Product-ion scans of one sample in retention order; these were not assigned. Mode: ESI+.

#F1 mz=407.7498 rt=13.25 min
mz,intensity
86.0954,28
125.0000,19
184.0741,43
189.0071,31
334.1703,50
337.1678,100
338.1693,17
339.1615,17
352.1796,17
407.7497,34

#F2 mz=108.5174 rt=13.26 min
mz,intensity
94.0130,33
97.0085,48
98.0124,100
106.0151,39
107.0095,13

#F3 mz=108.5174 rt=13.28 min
mz,intensity
87.0043,48
95.9851,17
96.9995,21
98.0126,100
98.1053,17
99.1288,21
106.0152,56
107.0173,24

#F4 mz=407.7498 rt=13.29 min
mz,intensity
86.0961,17
125.0008,14
163.0168,13
184.0738,31
189.0051,13
334.1681,28
337.1666,100
338.1702,12
339.1604,23
407.7486,39

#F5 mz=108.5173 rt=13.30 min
mz,intensity
75.9161,21
85.0070,10
87.0028,45
96.0090,19
97.0085,18
97.9445,20
98.0129,100
106.0115,20

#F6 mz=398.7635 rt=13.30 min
mz,intensity
86.0957,10
124.9992,6
184.0737,7
319.1972,13
331.2152,10
337.2051,100
338.2097,24
339.2194,11
355.2151,14
398.7634,37

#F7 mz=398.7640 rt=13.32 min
mz,intensity
86.0957,8
163.0149,6
313.2046,4
319.1984,9
331.2155,12
337.2069,100
338.2098,16
339.2122,6
355.2177,14
398.7643,54

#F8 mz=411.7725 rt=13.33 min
mz,intensity
86.0966,17
125.0002,25
319.1931,20
321.2290,15
337.2091,100
338.2077,24
339.2208,43
340.2219,14
357.2320,27
411.7742,25

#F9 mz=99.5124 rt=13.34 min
mz,intensity
74.9367,6
76.9324,3
87.0040,15
88.0038,27
88.0243,10
89.0008,6
96.0098,17
96.1234,5
97.0098,100
98.0054,20

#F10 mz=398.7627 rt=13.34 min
mz,intensity
86.0960,8
163.0161,8
319.1949,15
331.2161,12
337.2054,100
338.2103,19
339.2185,11
355.2172,14
357.2317,4
398.7636,37

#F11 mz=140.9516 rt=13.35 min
mz,intensity
108.0379,11
108.9601,13
115.0368,13
115.9616,14
116.9757,14
118.9663,28
125.0203,15
126.9714,77
131.9726,13
140.9536,100

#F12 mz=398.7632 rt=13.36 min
mz,intensity
86.0966,6
124.9989,5
163.0165,5
319.1936,16
331.2136,9
337.2057,100
338.2079,18
339.2189,7
355.2169,14
398.7618,58

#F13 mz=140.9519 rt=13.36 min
mz,intensity
96.9710,10
97.9676,21
102.9458,10
115.9632,15
118.9662,11
122.9755,11
126.9680,18
131.9709,12
133.9753,13
140.9512,100

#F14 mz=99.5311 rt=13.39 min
mz,intensity
79.0140,17
87.0041,55
88.0036,13
88.0236,44
90.0994,4
96.0084,32
97.0084,100
97.0283,46
98.0052,36

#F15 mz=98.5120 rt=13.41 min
mz,intensity
75.0088,6
86.0063,5
87.0035,100
90.9483,11
90.9904,8
95.0110,11
96.0097,74
97.0063,16

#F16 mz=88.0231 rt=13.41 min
mz,intensity
87.0035,100
87.0355,15
87.9993,17
88.0485,7

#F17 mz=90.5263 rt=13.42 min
mz,intensity
87.0037,100
87.0782,9
88.0024,7
88.0233,35
88.0594,10
89.0221,7

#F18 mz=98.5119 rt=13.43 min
mz,intensity
78.9997,4
86.8870,4
87.0042,100
88.0276,5
90.9444,5
96.0097,52
97.0065,5

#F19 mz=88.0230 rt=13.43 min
mz,intensity
86.0051,100

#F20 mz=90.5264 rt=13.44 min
mz,intensity
77.9994,9
79.0006,4
79.0174,5
87.0038,100
88.0067,13
88.0215,27

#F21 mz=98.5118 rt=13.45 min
mz,intensity
77.9994,3
82.9958,4
86.0029,3
87.0035,51
88.0063,6
90.9448,8
95.0094,6
95.0302,2
96.0091,100
97.0114,13

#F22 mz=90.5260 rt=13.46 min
mz,intensity
79.0188,8
87.0034,100
88.0230,44

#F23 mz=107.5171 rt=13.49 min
mz,intensity
84.0133,26
86.0067,63
87.0035,27
93.0192,25
95.0124,100
95.0344,29
97.9370,14

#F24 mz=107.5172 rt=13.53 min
mz,intensity
74.9975,22
84.0148,19
86.0075,77
87.0053,46
90.8982,10
93.0204,100
96.0116,65
97.0111,21

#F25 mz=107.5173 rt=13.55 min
mz,intensity
75.0047,26
86.0065,86
87.0021,100
88.9435,26
93.0223,34
95.0110,86
96.0082,58
96.0257,32
99.0119,27
104.9988,29

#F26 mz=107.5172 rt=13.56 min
mz,intensity
84.0152,48
86.0053,33
87.0045,36
93.0199,100
95.0120,57
96.0076,25
98.0130,23
99.0094,17
104.0235,16
105.0309,35

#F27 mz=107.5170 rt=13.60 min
mz,intensity
76.9992,12
85.0076,15
86.0054,73
87.0050,100
90.9486,9
93.0196,78
95.0134,54
96.0075,25
105.0279,10

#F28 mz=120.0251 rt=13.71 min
mz,intensity
78.9964,15
79.9968,11
85.0047,16
87.0057,17
88.9525,12
108.0157,100
113.9650,26
116.9793,15
117.0408,12
118.0186,13

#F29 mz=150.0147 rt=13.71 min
mz,intensity
106.9666,46
114.0845,53
126.9736,34
128.0194,36
132.0006,36
132.1032,46
133.8916,34
140.9517,46
141.9574,39
144.9827,100

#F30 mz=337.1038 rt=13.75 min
mz,intensity
131.9813,13
136.9239,15
144.9606,12
152.0340,12
261.8999,12
264.9147,18
276.9543,12
288.9572,12
335.2238,13
337.1009,100

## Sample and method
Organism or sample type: Mus musculus
Acquired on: Bruker impact HD (Q-TOF)
Time: embryonic day 17.5
Material: fetal liver
Title: Maternal and fetal metabolites during MIA (mouse) Streptomycin/control E17.5
